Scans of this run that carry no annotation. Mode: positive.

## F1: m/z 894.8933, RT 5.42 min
734.4210/100, 834.4689/94, 732.3843/71, 877.2787/53, 706.3969/52
733.3842/51, 571.8344/46, 851.1621/44, 849.3183/34, 783.9289/33
736.1165/30, 877.4330/30, 674.8975/29, 835.5609/28, 380.0842/27
612.0851/27, 834.6790/27, 549.3968/26, 750.2741/25, 732.5249/25
505.0228/24, 576.0219/24, 399.0869/24, 736.3730/24, 455.0536/23
749.4046/23, 878.2720/22, 475.8656/22, 495.9586/21, 660.0225/18
875.1780/18, 367.1780/17, 734.7831/17, 804.0533/15, 764.5218/14
682.2111/13

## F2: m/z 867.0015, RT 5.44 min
722.3139/100, 706.4184/76, 836.3558/58, 851.5053/56, 850.3551/48
849.1232/47, 848.4864/46, 822.5146/46, 720.3484/43, 721.3114/36
823.2728/32, 831.3079/30, 850.6143/27, 847.4042/26, 837.5953/24
850.0546/24, 378.0972/19, 610.0844/18, 383.3344/16, 808.4908/15
696.2435/15, 640.0532/14, 755.2192/14, 658.4279/14, 763.2099/14
777.5295/14, 580.8037/13, 614.0389/13, 430.0215/13, 762.3350/12
585.7095/12, 343.0528/12, 692.3031/11, 865.4281/11, 276.8343/11
736.0238/11

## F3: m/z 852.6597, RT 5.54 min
706.4178/100, 707.4136/59, 398.1494/33, 708.3791/29, 399.0997/18
706.8108/6, 836.1514/5, 380.1469/5, 834.3757/3, 765.3343/3
835.6815/3, 527.0842/3, 443.3668/3, 561.2718/3, 704.6802/3
641.8978/3, 740.8994/3, 850.3658/3, 792.2196/3, 777.2407/3
625.8655/3, 835.1155/3, 833.1822/2, 701.2929/2, 587.1784/2
787.2113/2, 708.9289/2, 512.0526/2, 675.2731/2, 709.4009/2

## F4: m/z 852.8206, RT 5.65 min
706.3712/100, 707.4021/59, 398.0997/30, 527.0770/16, 706.6050/14
512.9905/11, 833.2382/10, 399.1158/10, 708.4654/9, 781.8030/8
705.3786/7, 428.9593/7, 762.2103/7, 836.3054/6, 765.4906/6
541.0221/6, 834.4421/6, 662.0266/6, 833.9288/6, 542.1470/5
521.0217/5, 398.3430/5, 817.2669/5, 357.9906/4, 566.9908/4
778.1807/4, 798.1157/4, 557.9247/4, 367.1469/4, 823.1219/4
835.3966/4, 643.2093/4, 427.1863/4, 590.0591/4, 833.4747/4
531.1157/4

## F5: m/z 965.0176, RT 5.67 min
850.4604/100, 851.4164/67, 852.5773/62, 417.2409/21, 818.5198/14
708.3856/14, 853.4611/14, 707.4368/13, 929.4460/13, 838.2407/12
820.4538/11, 831.2715/10, 470.8655/10, 551.9914/9, 872.8346/9
948.5074/9, 706.3358/9, 858.0228/8, 770.2717/8, 734.4594/8
854.0955/8, 945.3993/7, 901.2102/7, 812.1480/7, 380.1924/7
946.5872/7, 637.0532/7, 945.8045/7, 849.5285/7, 704.4591/6
397.1444/6, 855.0527/6, 851.7377/6, 778.5840/5, 853.7114/5
776.5092/5

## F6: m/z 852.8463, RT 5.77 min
706.4166/100, 707.3854/50, 398.1044/30, 399.0847/19, 835.2509/16
790.7947/9, 708.3309/9, 585.0219/8, 521.8344/8, 691.3676/8
698.4933/7, 708.5839/7, 640.8964/7, 642.3049/6, 586.1156/6
646.9954/6, 840.0527/6, 455.0219/6, 560.1470/6, 805.3494/5
783.0587/5, 639.3631/5, 511.3966/5, 699.1776/5, 789.2436/5
793.2112/5, 720.3342/5, 698.1775/5, 402.9591/4, 833.1156/4
751.2410/4, 834.2200/4, 437.9589/4, 836.2748/4, 717.2094/3
619.9910/3

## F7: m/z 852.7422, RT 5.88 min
706.3529/100, 707.4443/72, 833.2570/35, 708.3630/32, 398.0909/22
836.2684/21, 561.2306/19, 748.3972/19, 306.7109/18, 834.2388/17
695.8058/15, 835.3897/15, 527.1473/13, 360.0217/11, 816.2522/10
606.2101/10, 588.0538/9, 633.5842/9, 643.0239/9, 511.9597/9
835.1464/8, 701.2711/8, 340.0841/8, 818.2408/8, 333.8973/7
790.4197/7, 676.8577/7, 622.1167/7, 808.0265/7, 817.2984/6
711.1157/6, 408.7716/5, 815.3860/5, 575.3655/5, 679.0555/5
524.1537/4

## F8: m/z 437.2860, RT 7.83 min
302.8903/100, 253.9278/17, 303.0625/11, 242.9551/4

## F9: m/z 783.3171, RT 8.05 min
521.1263/100, 440.0844/88, 498.6781/81, 366.1154/75, 681.0870/75
284.9285/70, 490.0530/69, 549.1180/67, 649.1551/67, 781.4284/61
470.9160/58, 515.0533/56, 514.1467/55, 424.1472/54, 764.3093/52
643.0802/48, 294.9279/48, 750.1158/45, 578.0089/44, 415.0217/42
738.5844/39, 631.2095/39, 583.9904/37, 766.1783/35, 454.0215/35
763.1783/32, 765.3693/32, 763.9595/30, 729.1773/28, 625.1786/28
519.2402/28, 682.9800/28, 306.7760/27, 469.8984/26, 367.7091/26
318.8975/24

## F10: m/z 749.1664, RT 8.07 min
436.9431/100, 437.8931/24, 335.0661/18, 336.1190/17, 730.2496/17
447.8983/13, 561.1468/12, 711.1785/11, 274.8970/9, 732.3561/9
697.3655/9, 719.3973/8, 521.0535/8, 731.2422/7, 637.1784/6
392.3784/6, 693.2410/6, 371.6814/5, 239.0218/4, 503.1786/4
733.3105/4, 404.9591/4, 661.3659/3, 393.0220/3, 729.0846/3
730.7729/3, 679.5836/3, 702.2726/3, 605.0840/3, 677.4912/3
292.8030/3, 548.1151/2, 609.0520/2, 463.0527/2

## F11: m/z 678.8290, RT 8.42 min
366.9619/100, 660.2595/85, 567.0773/65, 661.2658/61, 349.9924/55
549.1184/30, 521.0978/29, 347.9540/29, 539.1042/28, 348.9703/28
492.0999/27, 365.9340/26, 367.9719/21, 568.1288/18, 540.0614/18
350.9916/16, 550.1211/14, 423.5195/11, 662.2808/11, 386.7887/10
423.0970/10, 510.1293/9, 274.8923/9, 388.6663/8, 659.2277/8
474.1136/7, 538.1374/7, 272.8430/6, 364.9894/6, 422.0077/6
294.8847/6, 423.9097/6, 385.9270/5, 385.4297/5, 197.9074/5
642.3556/5

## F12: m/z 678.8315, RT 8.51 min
660.3653/100, 366.9474/92, 661.1851/54, 578.9435/47, 365.8160/40
385.8699/40, 402.0395/39, 567.1458/38, 659.2099/35, 397.0530/35
492.1014/35, 349.8342/34, 539.0170/34, 521.0272/34, 521.9915/28
388.6567/28, 247.0531/27, 420.8342/25, 384.2762/23, 456.8656/21
661.5018/20, 296.0844/20, 334.9594/20, 539.1796/18, 335.8965/17
537.1472/17, 389.8993/15, 641.2407/15, 278.9279/15, 566.0839/14
397.4337/14, 367.8805/14, 662.5567/14, 503.9924/14, 197.8032/14
538.4320/14

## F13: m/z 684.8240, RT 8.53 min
666.5543/100, 667.6607/65, 666.7776/17, 370.8779/11, 668.7302/9
393.3034/8, 585.2093/8, 497.1161/8, 609.0850/7, 647.3088/6
649.6808/6, 648.5121/6, 649.4288/6, 631.4938/5, 648.7467/5
420.9593/5, 282.1272/4, 669.4943/4, 601.3655/4, 263.9906/4
665.3492/3, 352.9306/3, 367.8910/3, 427.8961/3, 570.9903/3
258.0214/3, 374.0548/3, 540.9910/3, 630.7133/3, 669.2119/3
246.9897/3, 390.6976/3, 303.7410/3, 521.0225/2, 334.0447/2
372.9310/2

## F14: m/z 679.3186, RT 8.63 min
422.4597/100, 677.2723/65, 466.0247/64, 660.1750/63, 350.9591/60
662.2946/55, 368.9432/55, 661.1730/49, 369.8343/46, 421.9594/46
423.3747/45, 292.8670/44, 426.3969/43, 423.9382/43, 522.9909/42
425.1156/41, 279.0532/40, 567.1191/39, 475.1466/36, 578.1462/35
318.0217/33, 632.9910/30, 620.2401/30, 632.2723/30, 403.9921/30
466.9906/29, 385.7720/28, 402.8030/28, 401.9276/27, 287.9649/27
660.4742/27, 349.9902/25, 269.9583/23, 367.6776/21, 566.2404/21
491.1786/20

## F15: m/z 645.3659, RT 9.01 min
628.2980/100, 627.2277/70, 610.2170/41, 609.1885/34, 626.3001/19
349.9869/19, 350.9378/14, 629.3820/13, 331.9050/13, 608.7015/11
532.2275/10, 574.1553/9, 546.1921/9, 435.9611/9, 575.2159/7
390.8351/7, 348.9045/6, 197.8971/6, 533.0966/6, 626.8197/6
609.6598/6, 504.9605/5, 332.9243/5, 574.2977/5, 625.2045/5
563.8344/5, 351.9304/4, 371.8663/4, 213.8654/4, 351.2118/4
603.2593/4, 462.1365/4, 510.0251/4, 608.1718/4, 222.9279/4
352.9638/4

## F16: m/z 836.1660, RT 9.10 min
817.6771/100, 799.7160/85, 818.6876/51, 800.7091/44, 557.3693/30
781.6242/28, 555.2878/27, 558.3730/24, 523.2463/21, 595.2760/21
461.2150/17, 537.3477/17, 473.2045/15, 563.4216/15, 279.0295/15
559.3334/15, 433.1266/14, 439.0942/14, 651.5031/13, 643.6342/13
719.5116/13, 693.6552/13, 499.4417/13, 782.6993/13, 577.4415/12
519.3191/12, 501.2011/12, 581.3184/12, 447.1921/11, 459.1688/11
556.4611/11, 653.5032/10, 389.1054/10, 469.2104/10, 591.3883/10
596.3521/10

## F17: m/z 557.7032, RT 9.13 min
521.2627/100, 539.3268/72, 522.3046/56, 540.3079/49, 503.1824/31
451.2318/23, 369.0403/22, 197.1466/15, 225.1339/14, 397.1200/14
257.0024/13, 345.9615/12, 350.0221/12, 391.0844/11, 398.0228/11
408.9598/10, 379.2422/10, 326.9102/10, 474.1877/10, 469.1477/10
348.0243/9, 430.0219/9, 266.9904/9, 282.9939/9, 396.0842/9
317.0530/9, 199.1711/9, 538.9827/9, 473.1482/8, 341.1780/8
541.7111/8, 301.0131/8, 452.2095/7, 456.0284/7, 412.2716/7
291.0218/7

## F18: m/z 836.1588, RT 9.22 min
818.1799/100, 540.9973/95, 815.0994/90, 817.1934/88, 427.7719/84
773.0850/73, 816.3761/71, 819.2652/69, 379.2717/67, 700.1157/58
542.0530/55, 627.9724/53, 333.0531/51, 390.9285/48, 634.2418/46
593.1780/45, 577.6180/45, 690.9906/43, 558.2030/41, 625.2105/40
543.0088/40, 465.0531/39, 646.4279/39, 523.2095/38, 515.0531/38
495.9279/38, 469.8409/38, 662.4290/36, 762.2404/35, 559.0335/35
719.6159/34, 640.2713/31, 628.2800/30, 540.2767/30, 626.4597/29
345.0839/29

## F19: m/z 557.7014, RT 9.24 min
331.8029/100, 357.0218/87, 514.0528/86, 424.4003/85, 538.3654/78
468.9248/71, 521.4659/69, 304.9902/67, 283.0840/66, 225.0214/63
348.9902/59, 346.8033/55, 433.1771/54, 521.1810/48, 402.3644/33
539.5212/30, 457.0844/22, 468.0815/12, 422.1875/4

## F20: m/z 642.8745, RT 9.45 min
347.9720/100, 348.9649/89, 349.9244/63, 350.8976/45, 527.1797/32
369.2978/31, 345.9145/30, 585.1775/30, 573.1533/23, 614.1470/22
346.8374/20, 285.8427/14, 236.9904/14, 371.7178/14, 280.8249/13
600.2095/13, 327.8971/11, 318.9590/11, 305.8970/11, 401.6589/11
476.1046/11, 220.8656/10, 385.8657/9, 526.4587/9, 282.8972/9
402.8242/9, 624.2670/8, 273.1158/8, 513.2723/8, 294.0243/8
249.9276/8, 543.0437/8, 365.7408/7, 371.2718/7, 472.1151/7
439.9292/7

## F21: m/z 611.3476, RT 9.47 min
317.0162/100, 318.1011/40, 337.1157/21, 384.1699/16, 498.1383/15
577.2406/11, 513.0221/10, 315.2100/10, 499.0267/9, 530.3972/8
302.9275/8, 592.3641/6, 310.9591/4, 301.9586/4, 384.8016/4
299.0234/4, 412.9263/3, 332.0515/3, 500.0837/3, 329.8638/2

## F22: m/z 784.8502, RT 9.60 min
543.3348/100, 763.7411/51, 471.1469/50, 454.9905/48, 737.8976/45
394.0217/44, 533.1474/38, 766.7109/38, 751.3349/32, 456.0645/32
783.3077/30, 251.1471/29, 722.0535/28, 280.9593/27, 383.9290/27
430.7722/26, 396.0529/26, 569.1946/25, 585.9448/23, 616.3723/22
515.3035/22, 375.0217/22, 510.9341/22, 683.2430/20, 409.0845/20
720.4865/20, 491.0218/20, 489.9610/19, 512.1783/19, 420.8975/18
434.8965/18, 657.2089/17, 566.4280/16, 768.1882/15, 472.0217/15
585.2095/14

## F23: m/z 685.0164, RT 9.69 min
666.6224/100, 667.6239/52, 668.6431/13, 648.5608/6, 649.6422/3
282.1874/3, 618.3841/3, 426.1557/3

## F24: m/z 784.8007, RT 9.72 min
765.4182/100, 767.7225/58, 766.6487/56, 749.3048/50, 755.7413/45
721.5856/44, 748.4434/44, 767.4582/40, 754.5262/37, 768.4071/37
520.1780/36, 362.1783/34, 741.3740/33, 504.0219/31, 766.2715/30
501.0528/28, 722.5875/27, 599.3346/26, 738.5474/25, 319.0842/23
341.0840/23, 754.2747/23, 722.3975/22, 430.8344/21, 429.2715/20
609.1792/19, 388.8974/19, 413.1783/19, 738.7795/17, 405.1820/17
330.8962/17, 634.3975/17, 656.0834/16, 589.0857/16, 559.1799/14
418.9279/14

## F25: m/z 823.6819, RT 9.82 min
623.2141/100, 769.3008/57, 751.2783/44, 422.9964/43, 569.0920/31
677.2000/30, 624.2131/27, 423.9075/23, 570.0577/22, 441.0002/17
752.1821/15, 770.4039/14, 804.3774/12, 740.2526/11, 405.0785/8
805.3027/8, 605.1060/8, 624.3890/8, 541.2291/8, 814.6498/7
368.9220/7, 806.5536/7, 551.1342/7, 695.1831/7, 637.0530/7
741.2277/6, 625.2595/6, 629.4905/6, 744.3968/6, 807.2591/6
350.0879/6, 600.1479/6, 677.3379/5, 696.4001/5, 382.1483/5
753.3456/5

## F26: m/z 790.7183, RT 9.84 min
772.4504/100, 689.3346/71, 707.3962/57, 562.6783/51, 771.5569/51
753.2061/48, 577.8977/46, 647.3656/45, 719.3681/41, 370.9322/38
419.0526/36, 773.1174/33, 479.0554/33, 494.1495/33, 679.2093/33
693.4280/32, 520.0220/32, 759.3990/31, 707.0909/29, 319.0222/29
507.1781/28, 728.3651/28, 660.3030/27, 662.2404/26, 499.8804/26
678.2698/26, 395.2413/25, 497.1161/24, 730.9037/24, 715.2100/24
495.2716/22, 701.2722/22, 633.2090/21, 589.3340/20, 694.6789/19
754.3658/19

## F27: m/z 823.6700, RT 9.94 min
657.2843/100, 683.1785/98, 769.2419/70, 804.2718/68, 641.1021/67
768.2404/63, 637.1495/62, 742.1100/61, 806.5513/56, 804.5555/56
295.9909/54, 624.2406/54, 382.0530/49, 423.0533/47, 532.6780/45
696.2406/42, 635.2567/42, 789.4664/40, 805.5226/38, 692.3033/37
606.1782/37, 763.4595/36, 787.2739/36, 786.4597/35, 625.1799/35
673.0218/34, 264.8968/33, 525.1045/33, 742.5966/33, 679.2719/30
395.0529/30, 695.0845/29, 685.4294/29, 314.7751/28, 658.3022/25
638.2089/25

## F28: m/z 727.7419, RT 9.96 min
641.2589/100, 463.1346/53, 642.2846/44, 435.1379/33, 375.0734/27
287.0097/20, 643.2797/19, 656.2570/17, 478.9710/15, 644.7404/14
403.1155/13, 690.1374/12, 602.1727/12, 301.0687/12, 368.0842/11
539.1155/11, 601.1771/11, 708.7128/10, 708.3657/10, 546.3660/10
419.0598/9, 644.1155/9, 432.0532/9, 464.2379/9, 664.4059/9
655.4285/8, 506.9919/8, 481.0219/8, 390.9926/8, 334.9905/8
479.3401/8, 507.9902/8, 398.9587/7, 480.1468/7, 432.9591/6
680.8346/6

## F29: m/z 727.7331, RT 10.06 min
374.9462/100, 641.2995/99, 228.8969/45, 711.0798/39, 314.9907/32
270.3031/28, 414.8033/27, 463.9909/23, 419.1162/23, 710.2402/22
463.0219/21, 426.9279/21, 666.4912/20, 476.1168/19, 642.4596/19
711.4564/19, 435.0627/18, 445.0540/18, 690.6472/18, 567.9287/18
580.0528/17, 669.3650/17, 301.8027/16, 601.2600/16, 701.2722/16
275.8653/16, 503.2098/16, 401.9588/14, 607.1154/14, 562.9911/13
644.2095/13, 507.1481/13, 345.8966/13, 508.0526/12, 611.2719/12
708.2087/11

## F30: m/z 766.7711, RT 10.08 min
747.4541/100, 749.3270/72, 750.5681/62, 667.2106/52, 612.0843/48
731.3366/46, 573.2416/38, 227.0168/33, 535.0803/31, 450.1782/30
721.8969/29, 679.9737/29, 497.5533/28, 566.8668/27, 354.9592/27
721.2720/25, 394.9286/24, 373.8340/24, 396.9596/23, 426.0529/23
683.9282/23, 462.8657/23, 737.3035/21, 668.2411/21, 303.9909/19
722.4282/19, 325.1465/19, 545.2421/17, 719.6771/15, 343.1776/15
656.2717/14, 750.3014/14, 683.2399/14, 456.1153/13, 731.0839/12
714.4280/12

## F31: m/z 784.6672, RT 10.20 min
782.5162/100, 761.1338/86, 767.3456/59, 392.9285/55, 722.5771/45
549.1780/44, 531.1780/42, 758.1397/38, 579.0842/38, 747.2221/37
504.2188/37, 766.5541/33, 755.2404/32, 765.4071/32, 242.9284/31
511.1707/31, 721.4614/30, 510.1470/25, 435.1781/22, 701.8655/21
414.9591/20, 512.0562/20, 543.3029/20, 782.9073/20, 730.6003/19
502.1143/19, 515.9281/19, 528.1462/19, 725.1159/18, 552.0527/16
681.9904/16, 489.0275/16, 626.1818/14, 373.7405/14, 690.5605/13
519.3357/13

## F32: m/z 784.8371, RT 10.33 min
703.0848/100, 435.1782/99, 766.3578/94, 748.4529/90, 511.1445/80
396.3689/78, 722.5728/77, 473.0219/75, 512.1158/75, 463.1781/74
710.3131/73, 674.1852/64, 398.8656/59, 702.3365/56, 764.9595/56
400.1809/53, 687.0847/52, 487.2096/51, 767.6677/50, 484.2103/48
754.3056/48, 480.8261/46, 526.0842/46, 711.0845/41, 662.5213/39
559.1467/38, 719.1155/37, 685.3641/37, 625.3994/35, 474.3656/31
383.1800/29, 739.2409/28, 312.0526/28, 737.3034/27, 556.1783/26
486.0965/26

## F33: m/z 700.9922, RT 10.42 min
682.5959/100, 683.6988/59, 664.6611/14, 647.5817/8, 665.6772/7
684.6520/7, 699.3101/6, 684.4068/4, 665.4333/4, 425.3054/3
635.7375/3, 472.2657/2, 282.9599/2, 674.8519/2

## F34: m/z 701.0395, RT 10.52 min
682.6021/100, 683.6139/42, 664.6254/13, 684.5438/8, 282.1766/7
685.1423/5, 647.3253/4, 682.9680/4, 665.6500/4, 646.5829/3
684.7717/3, 634.5786/3, 283.1990/2, 666.5694/2, 251.1781/2
635.5560/2, 364.1784/2, 681.9781/2

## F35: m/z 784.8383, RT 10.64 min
722.5309/100, 766.2843/76, 435.2097/63, 503.2093/61, 519.0648/61
628.5220/61, 273.9905/59, 540.3656/59, 767.3442/58, 685.1160/54
502.3232/52, 769.3040/49, 478.4752/47, 768.4448/46, 652.4229/44
692.6347/43, 695.3376/42, 371.9626/41, 739.3037/41, 721.5237/38
377.9905/37, 767.6013/36, 536.9280/36, 511.0936/36, 656.5533/35
649.3342/34, 294.0848/34, 756.2106/33, 765.4918/31, 481.2727/31
768.8378/30, 513.3353/30, 437.1469/30, 750.1498/30, 709.3633/29
527.1158/28

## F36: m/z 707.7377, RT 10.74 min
525.0858/100, 526.1527/86, 493.9905/33, 542.8375/31, 542.0475/26
624.1539/23, 623.9043/23, 529.1470/22, 688.2411/20, 688.7407/19
689.3989/19, 407.9361/18, 565.3658/17, 301.1465/16, 377.7716/15
339.9908/14, 531.2405/14, 400.9594/13, 297.0215/12, 523.2089/12
286.9900/10, 633.0851/9, 592.3961/9, 608.3326/8, 452.1783/8
587.3328/7, 619.5848/7, 271.9624/7, 663.3680/6, 451.0206/6
626.0529/6, 282.9590/6, 664.2709/5, 567.2390/5, 643.0826/5
382.9579/4

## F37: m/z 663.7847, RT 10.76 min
481.1021/100, 482.0485/85, 551.1963/83, 645.2312/80, 607.3075/76
647.3762/43, 608.4905/33, 266.9280/33, 503.2722/30, 545.1156/26
609.3965/24, 523.3635/24, 349.9659/23, 521.0605/20, 335.0844/19
581.0848/17, 366.1482/16, 628.3029/15, 620.1783/15, 523.1181/14
436.1783/13, 335.9966/13, 337.0529/12, 416.9283/12, 622.0248/12
451.1180/11, 443.0529/10, 478.3029/10, 484.1156/10, 540.9900/10
402.8653/9, 483.0530/9, 552.3225/9, 501.2403/9, 509.4277/8
490.0566/8

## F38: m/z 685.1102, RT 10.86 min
666.6277/100, 667.5722/56, 648.6048/11, 668.6304/10, 649.6012/6
282.0833/2, 630.6473/2, 667.0609/2

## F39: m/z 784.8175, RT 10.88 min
722.4767/100, 766.5486/99, 512.1901/71, 738.4931/52, 702.2428/49
710.4852/44, 765.4833/37, 510.9602/35, 347.1157/33, 723.2409/30
451.8044/28, 755.8844/28, 387.8967/26, 754.9877/25, 315.8356/24
688.5225/24, 571.2733/22, 703.3363/21, 384.9461/21, 542.9279/21
625.7404/20, 740.5641/20, 667.3965/19, 522.1798/18, 483.2974/18
743.1956/18, 700.9698/18, 475.9904/18, 470.9941/17, 487.1155/17
502.1768/16, 765.2103/16, 374.1155/15, 511.7788/15, 511.2155/15
601.4277/15

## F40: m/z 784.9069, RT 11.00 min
722.4248/100, 637.2844/61, 511.0800/52, 777.7729/34, 520.2095/33
274.0844/32, 392.9283/31, 512.3344/30, 467.1781/30, 722.6498/29
600.5219/29, 456.1157/28, 435.0842/28, 781.8966/27, 480.2591/27
711.4180/26, 765.4895/24, 449.1378/24, 738.4302/24, 767.3040/23
409.0216/23, 392.0847/22, 629.2415/21, 694.3662/20, 413.1467/20
471.3732/19, 638.3036/18, 710.2086/18, 692.4688/17, 348.8970/16
599.4904/16, 530.1724/16, 684.9589/16, 444.1783/16, 667.7092/16
496.8657/15

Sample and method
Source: Fungi
Instrument: amaZon X
Preparation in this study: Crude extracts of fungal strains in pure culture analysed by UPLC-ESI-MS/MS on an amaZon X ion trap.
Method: UPLC-ESI-MS/MS, amaZon X
Material: crude extract of pure fungal culture
Setting: root endosphere isolate
Title: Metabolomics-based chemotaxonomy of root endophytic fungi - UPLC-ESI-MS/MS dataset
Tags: Endophytes, Fungi
MassIVE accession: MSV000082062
